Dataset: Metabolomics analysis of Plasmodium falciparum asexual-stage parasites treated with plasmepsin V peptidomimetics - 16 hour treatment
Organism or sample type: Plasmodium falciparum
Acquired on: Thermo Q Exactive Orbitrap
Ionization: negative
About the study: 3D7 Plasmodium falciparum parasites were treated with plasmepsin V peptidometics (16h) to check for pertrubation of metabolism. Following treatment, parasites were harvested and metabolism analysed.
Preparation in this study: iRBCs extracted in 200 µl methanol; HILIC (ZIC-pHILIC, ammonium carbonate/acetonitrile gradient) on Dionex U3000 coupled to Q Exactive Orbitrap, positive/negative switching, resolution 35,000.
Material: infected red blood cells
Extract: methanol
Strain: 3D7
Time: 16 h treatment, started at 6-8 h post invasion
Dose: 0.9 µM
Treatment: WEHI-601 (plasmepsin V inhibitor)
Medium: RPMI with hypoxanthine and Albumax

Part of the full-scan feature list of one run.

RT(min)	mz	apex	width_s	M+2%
4.01	715.515	8.6e5	28	-
4.01	185.155	5.8e5	11	-
4.01	336.327	4.2e5	24	-
4.01	211.170	4.0e5	13	-
4.01	700.536	4.0e5	24	-
4.03	171.139	2.0e6	16	-
4.06	524.300	4.4e5	16	-
4.09	205.160	7.1e5	27	-
4.11	183.139	7.2e5	14	-
4.11	209.118	6.5e5	22	-
4.12	157.124	1.4e7	9	-
4.12	763.566	2.2e6	32	-
4.12	873.674	1.1e6	55	-
4.12	761.549	3.8e5	22	-
4.17	735.531	4.3e5	28	-
4.23	764.573	5.4e5	27	-
4.24	221.082	3.8e5	36	-
4.26	177.092	3.9e5	34	-
4.28	143.108	4.7e6	19	-
4.32	164.072	4.4e5	9	-
4.34	584.357	3.3e6	18	-
4.34	208.062	3.2e6	9	-
4.34	486.344	7.1e5	19	-
4.35	224.093	1.3e6	10	-
4.35	488.359	6.2e5	19	-
4.37	582.342	1.0e6	17	-
4.37	500.278	9.9e5	17	17
4.37	460.328	7.0e5	17	-
4.37	284.114	5.8e5	9	-
4.37	668.340	3.9e5	16	-
4.38	391.285	6.1e5	11	-
4.38	580.326	4.1e5	17	-
4.40	585.361	1.1e6	18	-
4.40	478.294	9.5e5	17	-
4.40	155.108	4.5e5	29	-
4.43	640.308	3.7e5	16	-
4.46	556.326	3.1e6	16	9
4.46	452.280	8.0e5	15	-
4.48	313.119	2.4e6	8	3
4.48	331.130	5.2e5	9	-
4.49	129.092	2.2e6	7	-
4.49	255.114	9.2e5	8	-
4.49	268.083	5.4e5	7	-
4.59	171.103	4.4e5	13	-
4.60	713.475	1.3e6	8	32
4.60	237.125	6.8e5	7	-
4.62	115.076	5.0e6	5	-
4.62	178.051	4.8e6	6	-
4.62	677.499	3.2e6	7	10
4.62	739.500	2.8e6	8	-
4.62	254.103	1.2e6	5	-
4.62	134.061	1.1e6	6	-
4.62	407.281	5.9e5	6	-
4.62	741.504	3.7e5	6	-
4.63	451.329	2.8e7	5	4
4.63	513.329	1.7e7	5	7
4.63	487.306	5.3e6	6	40
4.63	238.072	2.5e6	4	-
4.63	473.311	8.9e5	5	-
4.63	317.114	7.8e5	4	-
4.63	189.113	7.5e5	5	-
4.63	306.077	5.5e5	5	-
4.63	152.535	5.1e5	5	-
4.63	298.190	4.3e5	4	-
4.63	256.082	4.1e5	6	-
4.63	535.312	3.8e5	5	-
4.63	187.098	3.7e5	5	-
4.63	185.082	3.7e5	5	-
4.65	371.219	1.3e6	4	-
4.65	391.151	1.1e6	6	-
4.65	233.103	9.2e5	5	-
4.65	528.268	6.1e5	4	-
4.65	180.067	5.6e5	4	-
4.65	152.072	5.4e5	7	-
4.65	185.106	5.1e5	4	-
4.66	225.161	1.3e7	12	1
4.66	145.984	6.8e5	93	-
4.71	187.007	4.5e5	35	-
4.72	164.035	4.6e5	54	-
4.75	206.950	1.1e7	154	-
4.75	378.886	1.3e6	122	-
4.75	96.988	4.8e5	101	-
4.75	228.956	4.6e5	98	-
4.77	294.904	1.2e7	124	-
4.77	272.922	2.3e6	112	-
4.77	246.942	4.7e5	95	-
4.80	100.986	1.1e7	182	-
4.80	462.868	3.7e5	74	-
4.80	250.940	3.7e5	97	-
4.82	184.968	7.9e6	167	-
4.82	312.914	4.5e6	131	-
4.82	166.055	5.7e5	179	-
4.82	335.900	4.2e5	108	-
4.83	188.939	2.6e7	141	-
4.83	140.978	5.6e6	170	-
4.85	295.907	5.3e5	104	-
4.86	228.932	2.3e7	112	-
4.86	162.960	6.7e6	65	-
4.86	268.924	2.0e6	69	-
4.86	401.871	4.8e5	168	-
4.89	334.896	9.4e6	124	-
4.89	165.019	5.9e5	33	-
4.91	440.861	2.5e6	170	-
4.91	546.823	7.1e5	174	-
4.93	356.904	8.4e5	104	-
4.93	230.936	4.0e5	93	-
4.94	400.868	8.5e6	171	-
4.97	484.850	1.1e6	170	-
5.00	440.887	6.2e5	100	-
5.00	190.944	3.9e5	105	-
5.13	506.832	1.8e6	175	-
5.87	121.030	4.3e5	46	-
6.06	115.001	4.2e5	103	-
6.22	874.677	5.9e5	137	-
6.35	875.687	6.8e5	109	-
6.40	559.815	3.7e5	120	-
6.50	718.762	5.8e5	147	-
6.51	665.779	3.8e5	127	-
6.97	579.812	3.7e5	109	-
7.00	930.692	6.5e5	159	-
7.01	367.882	1.8e6	172	-
7.01	612.798	1.8e6	173	-
7.05	347.886	2.5e6	173	-
7.06	824.727	1.3e6	170	-
7.10	100.986	6.1e6	29	-
7.44	149.995	8.2e5	123	-
7.46	293.176	1.2e6	48	-
7.52	109.004	6.7e5	139	-
7.54	154.087	8.9e5	10	-
7.54	221.082	6.5e5	24	-
7.54	114.936	6.0e5	34	-
7.54	91.022	4.8e5	8	-
7.55	193.051	2.1e6	7	-
7.55	143.108	2.0e6	25	-
7.55	584.357	1.1e6	7	-
7.55	151.015	3.8e5	82	-
7.57	237.125	2.2e6	8	-
7.57	115.076	2.1e6	5	-
7.57	313.119	1.5e6	5	-
7.57	248.080	1.4e6	10	-
7.57	391.285	1.3e6	6	-
7.57	556.327	1.2e6	5	-
7.57	557.295	1.1e6	5	-
7.57	452.279	1.1e6	5	-
7.57	171.066	1.0e6	5	-
7.57	599.322	7.1e5	5	-
7.57	478.294	6.2e5	5	-
7.57	241.072	5.8e5	8	-
7.57	171.103	5.4e5	5	-
7.57	500.279	4.8e5	6	-
7.57	183.103	4.4e5	5	-
7.57	517.274	4.2e5	6	-
7.57	338.245	4.1e5	4	-
7.57	342.141	4.0e5	5	-
7.57	385.234	3.9e5	6	-
7.57	110.025	3.9e5	5	-
7.57	565.884	3.8e5	4	-
7.57	597.310	3.6e5	4	-
7.58	225.161	1.2e8	4	1
7.58	451.329	1.0e8	5	4
7.58	513.329	6.4e7	5	6
7.58	677.499	3.2e7	4	9
7.58	739.499	3.1e7	4	11
7.58	353.049	2.8e7	4	4
7.58	473.311	6.2e6	5	4
7.58	761.483	3.6e6	5	9
7.58	699.480	3.1e6	5	13
7.58	667.423	3.1e6	4	-
7.58	527.345	3.0e6	5	-
7.58	487.306	3.0e6	5	40
7.58	101.061	3.0e6	6	-
7.58	535.311	2.5e6	5	-
7.58	172.041	2.0e6	4	-
7.58	495.293	1.7e6	5	-
7.58	753.517	1.5e6	4	-
7.58	783.464	1.2e6	5	-
7.58	666.415	1.2e6	3	-
7.58	653.407	1.0e6	3	-
7.58	238.072	9.2e5	4	-
7.58	352.065	8.3e5	3	-
7.58	845.466	7.3e5	5	-
7.58	579.276	6.1e5	6	-
7.58	185.082	5.9e5	4	-
7.58	157.051	5.9e5	5	-
7.58	619.295	5.6e5	6	-
7.58	241.144	5.2e5	5	-
7.58	187.098	4.8e5	4	-
7.58	721.464	4.2e5	5	-
7.58	157.087	4.2e5	5	-
7.58	213.077	3.9e5	4	-
7.58	189.113	3.7e5	5	-
7.58	261.137	3.6e5	3	-
7.60	121.030	1.5e7	4	-
7.60	172.134	3.1e6	6	-
7.60	233.103	2.6e6	4	-
7.60	152.072	2.4e6	4	-
7.60	208.062	1.6e6	4	-
7.60	528.267	1.5e6	4	-
7.60	375.031	1.1e6	4	-
7.60	224.166	1.0e6	3	-
